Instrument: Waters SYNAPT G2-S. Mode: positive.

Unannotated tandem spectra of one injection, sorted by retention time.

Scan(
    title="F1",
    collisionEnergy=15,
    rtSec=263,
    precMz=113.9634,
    data=[(78.579,61),(81.433,54),(95.474,100),(112.196,43)]
)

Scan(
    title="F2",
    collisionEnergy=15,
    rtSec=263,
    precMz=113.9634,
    data=[(64.221,100),(70.306,32)]
)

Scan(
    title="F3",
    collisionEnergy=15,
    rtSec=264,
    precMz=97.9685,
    data=[(95.476,100)]
)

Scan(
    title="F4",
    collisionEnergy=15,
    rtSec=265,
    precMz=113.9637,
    data=[(74.099,100)]
)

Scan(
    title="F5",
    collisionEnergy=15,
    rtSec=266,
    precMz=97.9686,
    data=[(70.959,56),(74.099,100)]
)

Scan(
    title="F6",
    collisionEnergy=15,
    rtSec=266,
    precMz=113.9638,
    data=[(65.130,58),(65.991,48),(91.619,48),(100.140,58),(100.629,82),(100.682,70),(108.289,100),(109.384,100)]
)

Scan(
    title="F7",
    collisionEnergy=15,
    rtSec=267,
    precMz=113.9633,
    data=[(54.911,66),(58.962,100),(60.307,43),(63.994,43),(65.241,51),(96.567,91),(97.553,43)]
)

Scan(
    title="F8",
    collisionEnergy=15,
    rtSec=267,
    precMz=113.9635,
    data=[(54.583,100),(57.026,70),(78.128,54),(110.921,33)]
)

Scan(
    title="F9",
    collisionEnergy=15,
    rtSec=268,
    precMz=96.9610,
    data=[(50.908,100),(73.966,78),(93.349,95)]
)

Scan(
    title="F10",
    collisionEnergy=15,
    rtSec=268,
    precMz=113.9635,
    data=[(91.484,100)]
)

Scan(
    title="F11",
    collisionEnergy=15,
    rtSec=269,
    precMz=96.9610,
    data=[(83.407,100)]
)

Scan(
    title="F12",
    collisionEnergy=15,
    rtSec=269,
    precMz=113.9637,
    data=[(86.589,69),(87.862,100),(95.405,56),(99.299,100)]
)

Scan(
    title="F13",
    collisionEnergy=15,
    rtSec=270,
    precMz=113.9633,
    data=[(69.037,100),(76.935,72),(91.080,30)]
)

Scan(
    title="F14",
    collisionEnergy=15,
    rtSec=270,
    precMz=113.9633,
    data=[(53.378,100),(100.237,28)]
)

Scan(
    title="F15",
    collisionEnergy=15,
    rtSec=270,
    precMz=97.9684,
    data=[(54.823,73),(76.183,85),(82.866,100),(83.454,79),(95.170,61)]
)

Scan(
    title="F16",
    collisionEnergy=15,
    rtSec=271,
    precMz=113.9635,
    data=[(54.155,79),(55.224,37),(55.507,31),(61.725,45),(65.587,100),(66.034,47),(70.668,84),(76.636,67),(103.161,43),(113.964,71)]
)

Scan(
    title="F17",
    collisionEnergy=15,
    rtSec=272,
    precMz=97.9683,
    data=[(62.654,21),(63.172,100),(71.755,29),(92.189,20)]
)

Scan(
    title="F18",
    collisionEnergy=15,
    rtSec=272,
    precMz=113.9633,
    data=[(75.526,89),(77.113,39),(82.300,76),(90.141,100)]
)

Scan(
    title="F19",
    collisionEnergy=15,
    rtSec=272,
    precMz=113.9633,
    data=[(113.105,100)]
)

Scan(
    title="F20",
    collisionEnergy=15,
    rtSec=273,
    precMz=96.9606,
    data=[(55.224,81),(61.978,100),(63.912,58),(64.069,73)]
)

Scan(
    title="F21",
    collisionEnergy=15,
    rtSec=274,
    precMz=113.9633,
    data=[(62.894,37),(63.174,100),(75.429,78),(91.529,30)]
)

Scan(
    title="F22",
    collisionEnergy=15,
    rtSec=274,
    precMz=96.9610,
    data=[(51.115,100)]
)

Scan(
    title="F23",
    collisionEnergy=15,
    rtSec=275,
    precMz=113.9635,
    data=[(51.979,61),(60.908,94),(88.018,100),(99.088,85),(103.023,63)]
)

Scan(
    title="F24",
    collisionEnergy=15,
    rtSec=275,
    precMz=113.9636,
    data=[(50.600,100),(65.603,50),(75.096,73),(76.336,39),(82.782,30),(91.186,64),(108.065,54),(111.004,55)]
)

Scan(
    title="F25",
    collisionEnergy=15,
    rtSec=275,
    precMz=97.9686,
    data=[(64.704,100)]
)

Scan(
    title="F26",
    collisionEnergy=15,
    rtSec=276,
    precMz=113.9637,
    data=[(52.187,65),(52.684,86),(55.281,54),(68.434,86),(70.559,100),(76.303,78),(87.414,78),(95.944,54),(100.792,62),(101.590,70)]
)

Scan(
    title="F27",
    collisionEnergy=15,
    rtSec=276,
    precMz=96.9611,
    data=[(72.524,100)]
)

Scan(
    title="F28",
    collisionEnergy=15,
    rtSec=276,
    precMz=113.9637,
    data=[(53.012,100),(113.963,89)]
)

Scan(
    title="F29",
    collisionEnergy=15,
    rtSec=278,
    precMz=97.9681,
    data=[(56.498,56),(59.932,93),(71.087,74),(72.201,93),(76.234,100),(87.998,52)]
)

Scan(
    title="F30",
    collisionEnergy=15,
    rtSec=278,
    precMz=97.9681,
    data=[(70.572,100),(77.117,30)]
)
